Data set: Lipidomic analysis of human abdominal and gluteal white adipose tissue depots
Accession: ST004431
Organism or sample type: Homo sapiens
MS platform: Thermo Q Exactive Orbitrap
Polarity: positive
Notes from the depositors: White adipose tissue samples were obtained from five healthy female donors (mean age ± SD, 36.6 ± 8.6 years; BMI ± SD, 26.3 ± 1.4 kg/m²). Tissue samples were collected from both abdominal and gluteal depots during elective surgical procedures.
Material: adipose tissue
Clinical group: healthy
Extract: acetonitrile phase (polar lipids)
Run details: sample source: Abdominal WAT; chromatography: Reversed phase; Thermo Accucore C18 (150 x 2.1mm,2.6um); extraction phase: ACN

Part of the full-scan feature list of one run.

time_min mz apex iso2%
0.89 261.2223 2.5e5 -
0.89 267.1582 2.1e5 -
0.89 271.1524 1.5e5 -
0.93 334.2381 6.0e5 -
0.93 838.5435 5.2e5 -
0.93 400.1852 3.3e5 -
0.93 724.5111 1.8e5 -
0.98 996.6011 5.5e5 -
0.98 520.8176 2.9e5 -
0.98 295.1964 2.7e5 -
0.98 434.3276 1.8e5 -
0.98 769.5407 1.5e5 -
1.02 342.3005 4.8e5 -
1.02 460.3427 4.6e5 -
1.02 434.7808 4.4e5 -
1.02 256.8509 3.9e5 -
1.02 418.2443 3.2e5 -
1.02 423.1999 3.0e5 -
1.02 456.7939 2.5e5 -
1.02 406.7866 1.9e5 -
1.02 332.8719 1.9e5 -
1.02 298.2380 1.9e5 -
1.02 491.7966 1.7e5 -
1.02 316.2484 1.7e5 -
1.02 297.2063 1.4e5 -
1.02 293.1734 1.3e5 -
1.07 277.1781 5.7e5 -
1.07 309.2061 2.5e5 -
1.07 255.1591 2.3e5 -
1.07 294.8789 2.2e5 -
1.07 342.2642 2.0e5 -
1.07 375.7673 1.9e5 -
1.07 280.1855 1.8e5 -
1.07 265.1803 1.7e5 -
1.07 321.2049 1.0e5 -
1.11 306.2795 6.4e5 -
1.11 266.1750 6.1e5 -
1.11 689.4801 5.4e5 -
1.11 294.8614 4.9e5 -
1.11 414.2855 4.9e5 -
1.11 768.5378 4.3e5 -
1.11 313.2376 4.1e5 -
1.11 256.2636 4.0e5 -
1.11 362.2891 3.1e5 -
1.11 860.5935 3.1e5 -
1.11 457.2977 3.0e5 -
1.11 330.2642 2.9e5 -
1.11 513.8098 2.7e5 -
1.11 356.3161 2.5e5 -
1.11 306.8520 2.4e5 -
1.11 405.7779 2.2e5 -
1.11 412.7675 2.2e5 -
1.11 376.2700 2.1e5 -
1.11 571.3265 2.0e5 -
1.11 414.3222 1.9e5 -
1.11 372.3118 1.8e5 -
1.11 269.1752 1.6e5 -
1.11 386.2903 1.4e5 -
1.11 262.8884 1.2e5 -
1.16 251.2008 4.1e5 -
1.16 316.2848 3.8e5 -
1.16 285.2061 2.8e5 -
1.16 344.2798 2.2e5 -
1.16 271.1900 1.9e5 -
1.16 263.2009 1.6e5 -
1.16 390.3221 1.6e5 -
1.16 268.1992 1.2e5 -
1.16 489.3988 1.2e5 -
1.16 474.3799 1.2e5 -
1.16 326.2328 1.1e5 -
1.20 314.2692 5.7e5 -
1.20 701.5107 2.4e5 -
1.20 291.1948 2.1e5 -
1.20 279.1954 2.0e5 -
1.20 335.2202 1.4e5 -
1.20 361.2343 1.2e5 -
1.20 372.2746 1.2e5 -
1.20 373.2957 9.2e4 -
1.24 254.2481 6.0e5 -
1.24 281.2111 2.4e5 -
1.24 321.2426 2.2e5 -
1.24 370.2956 2.1e5 -
1.24 325.2374 2.1e5 -
1.24 384.3114 1.9e5 -
1.24 442.3529 1.6e5 -
1.24 323.2215 1.3e5 -
1.24 400.3065 1.1e5 -
1.24 346.8807 9.1e4 -
1.29 316.2655 3.9e5 -
1.29 286.3107 3.7e5 -
1.29 324.2747 2.9e5 -
1.29 333.2060 1.7e5 -
1.29 270.3159 1.3e5 -
1.29 284.8501 1.1e5 -
1.29 270.2433 8.5e4 -
1.29 339.2531 8.4e4 -
1.33 465.3628 3.5e5 -
1.33 328.2850 3.0e5 -
1.33 325.2008 2.9e5 -
1.33 370.3317 2.2e5 -
1.33 358.2957 1.9e5 -
1.33 384.2752 1.6e5 -
1.33 341.2689 1.5e5 -
1.33 350.8930 1.3e5 -
1.33 315.2723 1.0e5 -
1.33 514.8619 9.3e4 -
1.33 330.3005 8.6e4 -
1.38 283.2273 4.1e5 -
1.38 343.1319 1.8e5 -
1.38 305.2101 1.6e5 -
1.38 356.2437 7.4e4 -
1.42 376.3064 4.1e5 -
1.42 260.2225 3.3e5 -
1.42 306.2433 2.7e5 -
1.42 360.3114 2.7e5 -
1.42 332.2799 2.5e5 -
1.42 382.3170 2.2e5 -
1.42 337.2364 1.9e5 -
1.42 307.2266 1.1e5 -
1.42 352.3216 7.2e4 -
1.47 278.2483 1.5e5 -
1.47 318.2413 1.0e5 -
1.47 482.4219 1.0e5 -
1.47 309.2426 9.4e4 -
1.47 287.2007 8.5e4 -
1.47 327.2168 5.2e4 -
1.51 315.1362 5.5e5 -
1.51 308.2225 5.4e5 -
1.51 412.3064 2.1e5 -
1.51 417.2619 2.0e5 -
1.51 349.2954 5.0e4 -
1.55 339.2171 2.6e5 -
1.55 332.2596 1.5e5 -
1.55 351.2528 1.2e5 -
1.55 344.3164 7.0e4 -
1.60 437.3749 3.6e5 -
1.60 475.3222 1.0e5 -
1.60 460.3640 8.9e4 -
1.60 286.2746 8.4e4 -
1.60 340.3579 5.9e4 -
1.65 265.2168 2.7e5 -
1.65 384.3479 2.3e5 -
1.65 312.2535 2.0e5 -
1.65 319.2251 1.6e5 -
1.65 298.2463 1.2e5 -
1.65 294.2434 1.1e5 -
1.65 499.0796 6.3e4 -
1.65 400.3427 5.6e4 -
1.65 627.5403 5.2e4 -
1.69 310.2359 4.8e5 -
1.69 346.3131 2.3e5 -
1.69 353.2693 1.9e5 -
1.69 398.3271 1.4e5 -
1.69 676.2355 1.3e5 -
1.69 477.0972 1.2e5 -
1.69 252.2040 6.7e4 -
1.69 493.1231 6.5e4 -
1.69 415.1065 6.5e4 -
1.69 261.2216 5.3e4 -
1.69 474.3435 4.7e4 -
1.73 425.1354 1.2e5 -
1.73 291.2319 6.2e4 -
1.73 877.8064 4.2e4 -
1.78 269.2480 2.6e5 -
1.78 616.4642 1.6e5 -
1.78 323.2583 6.8e4 -
1.78 345.2400 5.8e4 -
1.78 275.2587 4.4e4 -
1.82 608.3915 5.5e5 -
1.82 613.3472 3.6e5 -
1.82 343.3324 1.9e5 -
1.82 572.4371 1.8e5 -
1.82 324.2536 1.1e5 -
1.82 576.4120 1.0e5 -
1.82 257.1375 5.1e4 -
1.82 447.8449 4.4e4 -
1.87 460.2947 4.5e5 -
1.87 424.3642 4.0e5 -
1.87 280.2640 3.4e5 -
1.87 320.2566 3.2e5 -
1.87 556.4429 3.1e5 -
1.87 314.3421 2.9e5 -
1.87 336.3113 2.8e5 -
1.87 380.3378 2.6e5 -
1.87 416.2684 2.3e5 -
1.87 528.4114 2.0e5 -
1.87 296.2591 1.9e5 -
1.87 600.4686 1.9e5 -
1.87 532.3857 1.6e5 -
1.87 363.3110 1.4e5 -
1.87 453.3464 1.4e5 -
1.87 319.2847 1.4e5 -
1.87 418.8807 1.0e5 -
1.87 491.3756 8.1e4 -
1.87 253.1441 7.8e4 -
1.87 349.2356 4.6e4 -
1.87 564.3601 4.4e4 -
1.87 510.3912 4.1e4 -
1.87 655.5719 3.6e4 -
1.91 371.3273 6.0e5 -
1.91 512.4169 5.7e5 -
1.91 548.3475 5.1e5 -
1.91 504.3212 4.8e5 -
1.91 592.3736 4.3e5 -
1.91 255.2324 3.0e5 -
1.91 281.1734 2.5e5 -
1.91 484.3855 2.4e5 -
1.91 415.3902 1.9e5 -
1.91 488.3594 1.6e5 -
1.91 259.1909 1.6e5 -
1.91 369.3006 9.5e4 -
1.91 461.8297 8.7e4 -
1.91 518.3250 7.6e4 -
1.91 270.2796 6.3e4 -
1.91 343.2485 5.0e4 -
1.91 391.8298 4.5e4 -
1.96 273.1853 4.5e5 -
1.96 440.3593 2.5e5 -
1.96 278.8938 1.7e5 -
1.96 318.2423 1.2e5 -
1.96 444.3328 1.2e5 -
1.96 505.8563 5.3e4 -
1.96 286.9491 4.8e4 -
1.96 284.9085 4.3e4 -
2.00 370.2958 2.6e5 -
2.00 356.3165 1.4e5 -
2.00 400.3064 7.4e4 -
2.00 333.2408 7.3e4 -
2.00 460.3283 4.9e4 -
2.04 396.3328 2.7e5 -
2.04 352.3064 2.5e5 -
2.04 277.2167 2.1e5 -
2.04 429.1227 4.6e4 -
2.09 369.1258 4.1e5 -
2.09 414.1837 2.7e5 -
2.09 468.3098 1.6e5 -
2.09 335.2798 1.3e5 -
2.09 491.1129 8.7e4 -
2.09 486.8686 7.2e4 -
2.13 273.2542 5.4e5 -
2.13 766.5330 1.5e5 -
2.13 316.3216 1.1e5 -
2.13 417.8033 7.3e4 -
2.13 372.1669 6.3e4 -
2.13 630.4791 6.0e4 -
2.18 291.2535 5.6e5 -
2.18 305.2692 3.8e5 -
2.18 722.5064 3.6e5 -
2.18 308.2801 3.4e5 -
2.18 762.4550 3.2e5 -
2.18 322.2958 2.3e5 -
2.18 396.2751 1.3e5 -
2.18 439.1513 1.0e5 -
2.18 568.3414 9.7e4 -
2.18 513.0955 6.2e4 -
2.18 456.1414 4.8e4 -
2.22 658.4075 6.5e5 -
2.22 288.2539 5.8e5 -
2.22 494.3253 3.2e5 -
2.22 542.4277 7.8e4 -
2.22 498.8427 4.1e4 -
2.26 325.3218 4.8e5 -
2.26 498.4013 1.1e5 -
2.26 624.4423 6.7e4 -
2.26 602.9318 6.5e4 -
2.26 261.2429 5.8e4 -
2.31 852.5698 2.4e5 -
2.31 424.8977 1.6e5 -
2.31 454.3751 1.2e5 -
2.31 526.2942 1.2e5 -
2.31 291.2315 6.1e4 -
2.31 280.8908 5.5e4 -
2.31 314.3057 4.9e4 -
2.31 642.5327 4.6e4 -
2.31 258.2070 4.1e4 -
2.31 295.8841 4.0e4 -
2.35 448.2916 6.1e5 -
2.35 808.5432 3.5e5 -
2.35 572.3360 2.5e5 -
2.35 419.3173 1.6e5 -
2.35 362.8662 1.6e5 -
2.35 298.2746 1.0e5 -
2.35 430.8544 8.0e4 -
2.35 698.5940 5.0e4 -
2.35 431.8586 4.8e4 -
2.35 359.3720 4.0e4 -
2.40 776.5746 3.3e5 -
2.40 410.3485 2.1e5 -
2.40 353.3532 2.0e5 -
2.40 507.3702 2.0e5 -
2.40 372.3481 1.6e5 -
2.40 536.3908 1.4e5 -
2.40 325.2741 1.0e5 -
2.40 558.9054 6.9e4 -
2.40 646.4547 5.3e4 -
2.40 624.9449 5.0e4 -
2.44 732.5483 6.0e5 -
2.44 764.5167 3.5e5 -
2.44 762.4551 3.3e5 -
2.44 287.2222 2.8e5 -
2.44 485.3581 2.0e5 -
2.44 348.2881 1.4e5 -
2.44 308.2952 1.4e5 -
2.44 332.2800 1.3e5 -
2.44 602.4290 1.1e5 -
2.44 337.2742 8.6e4 -
2.44 379.8566 6.5e4 -
2.44 356.2895 5.3e4 -
2.44 514.4097 4.8e4 -
2.44 420.8248 4.6e4 -
2.44 670.5633 4.2e4 -
2.49 548.3354 5.9e5 -
2.49 720.4906 3.2e5 -
2.49 463.3439 2.5e5 -
2.49 385.1790 1.4e5 -
2.49 282.2797 1.2e5 -
2.49 542.3226 9.3e4 -
2.49 580.4168 9.2e4 -
2.49 252.2174 4.4e4 -
2.53 441.3321 2.1e5 -
2.53 486.3799 1.3e5 -
2.53 864.6265 1.1e5 -
2.53 293.2480 8.1e4 -
2.58 412.3793 5.4e5 -
2.58 397.2957 2.8e5 -
2.58 820.6006 2.2e5 -
2.58 676.4641 2.0e5 -
2.58 558.4030 1.6e5 -
2.58 442.3528 1.6e5 -
2.58 536.8926 7.4e4 -
2.58 648.4691 5.5e4 -
2.58 453.1670 4.8e4 -
2.58 610.5416 4.1e4 -
2.62 735.4204 5.7e5 -
2.62 482.3253 5.2e5 -
2.62 776.5744 4.3e5 -
2.62 336.3112 3.5e5 -
2.62 438.3224 3.2e5 -
2.62 319.2848 3.1e5 -
2.62 514.3773 2.0e5 -
2.62 271.1545 7.3e4 -
2.62 404.3379 4.5e4 -
2.62 560.8728 4.2e4 -
2.66 334.3111 4.6e5 -
2.66 374.3037 2.6e5 -
2.66 384.3115 2.1e5 -
2.66 316.2852 2.0e5 -
2.66 492.3649 1.8e5 -
2.66 442.3350 6.5e4 -
2.66 272.2225 4.8e4 -
2.66 376.3257 4.1e4 -
2.71 375.2512 2.8e5 -
2.71 613.4267 1.6e5 -
2.71 297.2066 9.4e4 -
2.71 658.4844 6.1e4 -
2.71 320.3164 5.8e4 -
2.71 554.4188 5.6e4 -
2.75 343.3326 4.6e5 -
2.75 470.3515 2.6e5 -
2.75 311.2951 1.5e5 -
2.75 331.2249 1.4e5 -
2.75 560.4170 8.1e4 -
2.75 447.8446 4.7e4 -
2.75 356.2791 4.1e4 -
2.80 253.1804 2.7e5 -
2.80 356.3530 2.6e5 -
2.80 448.3390 2.5e5 -
2.80 283.2637 2.2e5 -
2.80 342.3737 1.7e5 -
2.80 371.3639 1.6e5 -
2.80 450.3221 1.3e5 -
2.80 427.2464 1.1e5 -
2.80 878.6426 1.0e5 -
2.80 414.8683 7.9e4 -
2.80 422.2908 7.8e4 -
2.84 418.4052 4.5e5 -
2.84 443.4217 2.7e5 -
2.84 546.3567 2.3e5 -
2.84 834.6163 2.3e5 -
2.84 286.3110 2.2e5 -
2.84 472.3644 9.6e4 -
2.84 544.3862 8.1e4 -
2.84 352.8980 6.3e4 -
2.84 512.3993 6.0e4 -
2.84 350.3060 5.5e4 -
2.84 672.5265 5.2e4 -
2.84 396.3681 4.1e4 -
2.89 496.4218 5.0e5 -
2.89 576.3789 3.4e5 -
2.89 532.3525 3.0e5 -
2.89 488.3263 2.7e5 -
2.89 426.3248 2.3e5 -
2.89 541.4514 9.6e4 -
2.89 270.2795 9.2e4 -
2.89 499.0795 5.8e4 -
2.93 400.3429 5.9e5 -
2.93 790.5899 4.7e5 -
2.93 408.2307 4.4e5 -
2.93 407.3374 2.9e5 -
2.93 429.3195 1.8e5 -
